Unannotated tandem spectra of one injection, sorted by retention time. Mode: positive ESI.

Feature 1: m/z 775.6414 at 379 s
717.5892   100
184.0726   22
775.6419   14

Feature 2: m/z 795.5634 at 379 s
795.5649   100
262.0500   44

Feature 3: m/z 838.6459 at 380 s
838.6495   100
740.5883   19
579.5320   17
88.1139   10
755.5307   6
681.5102   6
740.5381   4
581.5413   3
539.2605   3
787.0522   3
778.4793   3
718.6063   3
88.0777   2
821.4714   2

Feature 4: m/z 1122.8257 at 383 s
1122.8239   100
739.5698   57
740.5744   16
718.5865   10
680.4981   10
717.5817   6
719.5924   6
909.5372   6
741.5701   4
681.4992   3
556.4999   3
184.0721   3

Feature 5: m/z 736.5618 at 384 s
736.5631   100
516.5179   6
707.0281   6
534.5255   5
696.4619   2
469.8048   2
294.2791   2
707.5183   2
579.5324   1
734.1993   1
535.5179   1
517.5209   1
611.2647   1
666.4636   1

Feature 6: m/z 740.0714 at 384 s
681.5015   100
680.4982   55
557.5099   53
556.5062   40
740.0752   14

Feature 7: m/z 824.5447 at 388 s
824.5475   100
739.5704   79
680.4963   21
556.5071   8
554.2142   6

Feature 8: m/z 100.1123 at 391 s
55.0577   100
100.1148   86
83.0881   60

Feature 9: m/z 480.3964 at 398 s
480.3951   100
88.1132   60
89.1170   23
463.3743   11
445.3714   9
355.0627   7
372.9755   5
463.1403   4
316.9055   4
463.4410   3
90.1171   3
207.0225   3
88.0803   3
297.0728   3

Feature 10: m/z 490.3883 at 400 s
490.3888   100
100.1135   69
473.3546   10
455.3039   5

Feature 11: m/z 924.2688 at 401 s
924.2673   100
355.0692   27
371.1003   27
429.0878   23
445.1188   17
889.2286   14
341.0168   8
281.0505   7
519.1389   3
503.1056   3
266.9981   3
297.0817   2
223.0628   2
651.1425   1

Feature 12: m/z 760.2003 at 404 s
760.1990   100
371.1003   47
355.0689   41
429.0876   11
281.0518   10
223.0628   6
445.1199   6
267.0000   5
341.0188   4
297.0817   3

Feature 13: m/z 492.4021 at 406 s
102.1277   100
492.4008   66
475.2948   39
363.1716   16
419.2370   14
307.1068   7
251.0438   6
149.0253   5
100.1134   4

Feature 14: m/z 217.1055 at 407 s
217.1034   100
111.0429   18
173.0792   10
98.9763   9
158.0120   6
118.0843   6
182.1376   3
155.0688   3
91.0520   2
59.0665   2

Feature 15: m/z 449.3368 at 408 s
449.3374   100
59.0628   71

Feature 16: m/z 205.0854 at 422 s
169.9706   100
133.0674   74
88.1116   65
170.0906   57
188.1376   45
170.9680   43
124.0830   41
103.0077   33
186.9896   30
170.1188   29
145.0206   26
145.0507   26
188.1066   25
128.9505   25

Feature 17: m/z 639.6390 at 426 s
639.6364   100
534.5225   49
88.1135   44
552.5336   17
264.2676   16
516.5121   4
282.2782   2

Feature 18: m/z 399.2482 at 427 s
399.2498   100
299.1639   46
338.9727   39
199.0735   22
381.3087   21
382.3383   9
173.0927   6
101.0992   4
256.9596   4
55.0607   3

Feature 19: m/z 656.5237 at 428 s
574.5165   100
656.5156   30
535.5259   11
309.0435   8
591.3745   5

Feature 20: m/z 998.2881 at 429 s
998.2844   100
371.1013   27
355.0698   25
429.0889   21
445.1207   19
963.2501   16
503.1071   11
341.0170   8
281.0504   8
519.1373   3
266.9987   3
297.0822   2
415.0337   2
223.0627   2

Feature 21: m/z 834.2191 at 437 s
834.2151   100
371.0994   34
355.0679   27
445.1189   17
429.0886   13
774.4796   8
281.0510   6
341.0165   6
266.9974   5
731.4328   4
297.0829   3
223.0623   2
447.0992   2
207.0286   1

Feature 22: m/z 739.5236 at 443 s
579.5334   100
680.4968   71
556.5071   42
586.2214   39
580.5361   12
568.2081   10
629.2671   9
543.1790   6
718.0043   6
445.2000   6
715.4655   5
599.2104   4
582.8804   4

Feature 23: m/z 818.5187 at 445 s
758.4992   100
818.5235   48
715.4576   15
445.2004   5

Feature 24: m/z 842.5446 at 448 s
842.5389   100
784.5787   52
725.5059   10
601.5160   5

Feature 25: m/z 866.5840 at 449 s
866.5847   100
784.5823   83
725.5063   14
601.5154   4

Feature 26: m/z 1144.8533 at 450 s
784.5804   100
1144.8549   74
785.5831   60
762.6032   58
763.6005   42
786.5872   19
725.5075   10
184.0751   6

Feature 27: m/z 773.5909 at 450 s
762.5994   100
773.5894   18
184.0730   17
725.5065   13
763.5981   11
601.5150   8

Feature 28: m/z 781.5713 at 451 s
781.5724   100
492.3418   19
646.4420   5
579.5305   5
741.4651   2
433.2695   2
762.5955   1
511.3142   1
493.3452   1
492.2724   1
654.2910   1
646.9541   1

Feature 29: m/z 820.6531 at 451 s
762.5975   100
820.6511   26
184.0726   11

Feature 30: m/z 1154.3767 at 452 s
784.5781   100
762.5979   85
1154.3807   82
785.5812   18
763.6005   14
725.5164   8
184.0742   7
601.5053   5

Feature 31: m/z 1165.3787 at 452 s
784.5807   100
1165.3749   60
785.5836   16
725.5082   10

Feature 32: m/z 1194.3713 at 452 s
784.5761   100
1194.3545   86
785.5797   13
725.5030   10
842.5338   7
1172.3398   7
1162.8845   5
680.4757   4
1163.3721   4
601.5182   4

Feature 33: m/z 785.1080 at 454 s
726.5082   100
725.5065   65
602.5176   48
601.5143   39
580.5392   20
579.5334   18
146.9810   16

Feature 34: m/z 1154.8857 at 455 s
784.5804   100
762.5973   83
1154.8757   64
785.5809   48
763.5967   47
764.5697   26
100.1120   12
725.5079   9
184.0706   5
101.1081   5
763.5423   5
786.5801   4

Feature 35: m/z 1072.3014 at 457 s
1072.3044   100
355.0693   15
371.1003   14
1037.2651   10
445.1193   10
429.0883   9
503.1066   5
281.0494   4
341.0167   4
519.1373   2
784.5808   1
266.9969   1
577.1234   1
297.0804   1

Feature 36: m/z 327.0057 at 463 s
327.0103   100
98.9842   95
250.9998   68
174.9926   53
215.0207   36
233.0314   26
152.0617   25
251.0495   25
168.0504   22
59.0560   11
153.0673   11
77.0419   10
266.9823   8
88.1146   6

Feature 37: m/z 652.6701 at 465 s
652.6683   100
88.1134   15
565.5616   12
281.2897   3
310.3145   2
535.5256   1
565.5928   1

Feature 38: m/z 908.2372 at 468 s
908.2344   100
371.1004   20
355.0702   19
445.1205   14
429.0884   10
341.0160   6
281.0508   5
266.9998   2
519.1393   2
297.0810   2
223.0619   2
864.4417   1
813.3707   1
503.1043   1

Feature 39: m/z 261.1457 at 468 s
98.9756   100
160.0007   59
158.9953   43
99.9787   42
141.0007   29
201.0253   25
140.0029   23
160.0347   23
159.0340   20
226.1962   15
88.1115   14
159.9114   8
159.0807   8
200.9330   7

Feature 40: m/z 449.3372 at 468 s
449.3413   100
59.0624   58

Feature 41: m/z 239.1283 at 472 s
163.0732   100
197.0933   56
105.0338   45
154.0859   24
197.1284   21
170.0816   19
127.0481   18
84.0825   16
59.0526   16
77.0388   15
155.0468   13
110.0273   13
127.0858   7
221.1460   7

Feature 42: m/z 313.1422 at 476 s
149.0226   100
91.0552   78
205.0860   25
271.9370   8
278.2304   7

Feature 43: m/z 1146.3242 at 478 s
1146.3226   100
355.0694   15
371.1007   14
1111.2832   13
429.0887   13
445.1192   10
503.1056   4
341.0173   4
281.0498   4
519.1370   2
266.9976   1
577.1275   1
221.0828   1
1095.2544   1

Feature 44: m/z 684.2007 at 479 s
684.2009   100
429.0878   30
341.0174   18
355.0696   12
221.0835   5
281.0507   3
207.0312   3
266.9986   2
400.9830   2
147.0656   1

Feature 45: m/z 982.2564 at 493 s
982.2543   100
371.1009   18
355.0702   16
445.1204   12
429.0865   8
341.0177   5
281.0501   5
519.1357   3
266.9978   2
297.0824   2
503.1071   2
223.0636   1
415.0474   1
595.1358   1

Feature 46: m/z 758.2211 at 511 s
758.2178   100
281.0507   16
503.1052   12
429.0865   9
341.0170   7
355.0690   5
415.0349   5
221.0833   3
147.0653   2
207.0315   1
326.9654   1
295.1025   1

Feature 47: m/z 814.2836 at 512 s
814.2789   100
745.5095   21
74.0970   16
747.4835   13
763.5095   9
779.5356   9
779.5699   8
763.5284   5
629.5262   4
763.5750   2
707.5040   2
754.1210   1
754.1996   1
753.4168   1

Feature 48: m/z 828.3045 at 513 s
828.2991   100
88.1132   30
733.4703   4
407.1952   3
745.5215   2
243.0865   2
768.5004   2
88.0756   2

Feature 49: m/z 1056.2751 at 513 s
1056.2736   100
371.1006   15
355.0696   12
445.1181   11
429.0888   7
341.0168   4
281.0510   3
503.1067   2
519.1389   2
266.9969   1
297.0818   1
223.0630   1

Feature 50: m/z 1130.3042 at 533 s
1130.2926   100
371.1010   15
445.1196   10
355.0692   10
429.0877   6
341.0179   3
281.0514   2
519.1407   2
503.1073   2
266.9988   1
297.0804   1
415.0347   1

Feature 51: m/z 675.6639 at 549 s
640.6268   100
360.3517   32
675.6638   17

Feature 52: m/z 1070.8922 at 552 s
680.6190   100
413.2652   96
1070.8923   82

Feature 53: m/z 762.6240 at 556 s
680.6172   100
184.0723   42

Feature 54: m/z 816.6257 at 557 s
756.6031   100
696.5825   21
337.2397   8
816.6369   7
754.5356   7

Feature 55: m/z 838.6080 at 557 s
761.4971   100
778.5907   84
773.5444   63
791.5549   60
773.5097   13
419.2374   9
680.6287   8
551.4970   7
680.6055   7
803.5830   6
521.2426   6
419.2590   6
681.6156   5
778.5474   5

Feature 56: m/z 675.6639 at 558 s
640.6274   100
360.3519   15
675.6650   11

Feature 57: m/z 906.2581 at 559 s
906.2556   100
429.0870   17
355.0694   11
341.0179   5
281.0485   4
221.0840   3
503.1077   1
415.0387   1
295.0994   1
889.2222   1
207.0341   1
267.0006   1
147.0669   1
369.1194   1

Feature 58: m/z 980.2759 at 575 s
980.2756   100
963.7254   34
429.0882   10
503.1067   9
355.0701   7
281.0506   7
655.4928   3
221.0840   3
341.0182   3
291.2318   2
415.0375   2

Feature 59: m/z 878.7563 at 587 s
878.7556   100
355.0690   58
371.0990   47
281.0509   25
429.0891   23
445.1197   23
372.1008   18
341.0169   16
356.0710   14
430.0879   11
266.9979   9
223.0636   8
297.0818   7
446.1204   7

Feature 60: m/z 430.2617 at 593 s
430.2578   100
88.1137   89
102.1281   33
413.2999   11
384.3369   10
100.1138   5
395.3050   4

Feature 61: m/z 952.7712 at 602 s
952.7737   100
355.0695   46
371.0998   39
429.0877   22
445.1169   19
281.0501   17
341.0167   15
372.1010   11
356.0714   10
845.5425   10
430.0915   7
446.1209   6
266.9973   6
503.1041   5

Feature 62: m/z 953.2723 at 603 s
953.2733   100
371.1004   37
355.0685   36
445.1174   18
429.0874   17
281.0506   15
356.0705   13
341.0161   12
372.1030   11
446.1155   7
357.0658   7
430.0873   6
266.9972   6
297.0814   5

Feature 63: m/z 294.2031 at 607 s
161.0953   100
221.1164   51
203.1054   48
277.1785   46
277.2151   18
102.1277   13
174.0084   12
157.0485   12
88.1134   10
113.9513   9
277.1292   8
238.1422   8
235.1661   7
103.1328   7

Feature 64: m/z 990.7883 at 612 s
990.7811   100
371.1005   27
355.0688   25
445.1194   14
429.0872   12
356.0710   11
372.1010   11
281.0509   9
341.0173   7
357.0670   7
446.1201   6
430.0887   6
373.0985   5
431.0894   5

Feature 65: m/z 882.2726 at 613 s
882.2739   100
578.8163   18
577.8067   16
579.8209   16
610.8724   12
611.8768   11
580.8268   10
609.8726   7
612.8936   5
581.8216   3
612.8676   2
576.8163   2
737.4288   2
822.4196   1

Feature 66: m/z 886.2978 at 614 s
886.2958   100
581.8378   44
613.8896   26
580.8237   6
582.8353   4
614.8856   2
826.4647   2

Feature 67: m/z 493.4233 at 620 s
102.1283   100
103.1314   25
476.3041   8
364.1766   6
420.2391   5

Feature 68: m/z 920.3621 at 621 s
615.8970   100
614.8938   85
613.8900   32

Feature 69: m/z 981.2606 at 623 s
981.2664   100
923.3094   31
88.1133   22
922.3015   11
921.2924   4
964.7203   4

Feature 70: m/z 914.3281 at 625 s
914.3234   100
610.8716   60
609.8648   54
611.8773   49
612.8835   31
613.8908   13
608.8600   7

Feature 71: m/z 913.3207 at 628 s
913.3191   100
609.8644   25
608.8597   20
610.8707   20
611.8756   13
612.8851   8
613.8915   4
607.8542   2

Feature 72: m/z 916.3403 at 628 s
916.3375   100
611.8780   39
612.8846   35
613.8898   13
610.8705   4

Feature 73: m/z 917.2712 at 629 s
612.8846   100
613.8913   57
611.8772   9
614.8923   4
917.2590   4

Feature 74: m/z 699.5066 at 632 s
601.5159   100
579.5334   74

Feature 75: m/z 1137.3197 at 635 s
1137.3159   100
371.1017   29
355.0701   24
429.0892   19
445.1209   18
341.0159   8
281.0505   7
503.1076   6
266.9975   3
356.0723   2
430.0895   2
519.1363   2
221.0796   2
372.1091   1

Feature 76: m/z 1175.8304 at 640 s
1175.8324   100
371.1012   13
355.0698   13
445.1191   7
429.0887   6
372.0997   6
281.0486   4
356.0712   4
341.0142   4
446.1191   3
430.0865   3
373.0960   3
447.1144   2
503.1059   2

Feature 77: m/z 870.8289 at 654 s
870.8265   100
582.5416   44
581.5410   31
583.5456   26
580.5364   12
579.5341   2

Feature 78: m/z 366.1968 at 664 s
279.0930   100
88.1133   71
366.1987   30
201.0462   11
331.2463   4

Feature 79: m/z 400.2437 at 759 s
88.1133   100
400.2483   53
383.2785   8
271.1534   8

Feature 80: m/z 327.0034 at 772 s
98.9846   100
174.9911   75
251.0002   72
266.9873   44
215.0241   29
152.0607   22
251.0466   19
224.9785   17
153.0701   13
233.0346   11
88.1128   11
228.0950   9
310.1793   8
168.0558   8

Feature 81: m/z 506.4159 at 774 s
116.1432   100
506.4207   45
88.1133   24

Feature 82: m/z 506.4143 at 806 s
116.1435   100
506.4208   43
88.1133   25

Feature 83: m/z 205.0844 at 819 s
163.9668   100
169.9660   81
170.9675   62
127.9552   53
186.9917   50
187.9949   47
128.9563   34
122.9413   28
205.0805   21
170.0885   20
188.0976   19
145.0534   16
63.9307   15
119.9785   12

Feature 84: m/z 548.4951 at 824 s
475.4138   100
419.3507   80
149.0596   37
167.0702   18
107.0495   15
531.4744   15
163.1106   5

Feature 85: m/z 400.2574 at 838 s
88.1125   100
383.2776   8
271.1528   7

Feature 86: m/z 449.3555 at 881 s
59.0635   100

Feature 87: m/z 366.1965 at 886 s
279.0928   100
88.1131   59
366.1974   32
201.0464   9
331.2549   5

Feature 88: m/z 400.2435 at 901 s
88.1130   100
400.2480   49
383.2780   11
271.1541   9

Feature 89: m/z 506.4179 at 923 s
116.1437   100
506.4205   53
88.1134   28

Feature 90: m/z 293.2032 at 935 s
102.1285   100
88.1134   36
172.9868   13
237.1114   7
210.1585   4
149.0228   4

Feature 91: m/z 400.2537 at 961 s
88.1131   100
400.2492   55
383.2793   9
271.1528   8

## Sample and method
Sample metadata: method: positive mode; run type: standard; material: lipid standards
Title: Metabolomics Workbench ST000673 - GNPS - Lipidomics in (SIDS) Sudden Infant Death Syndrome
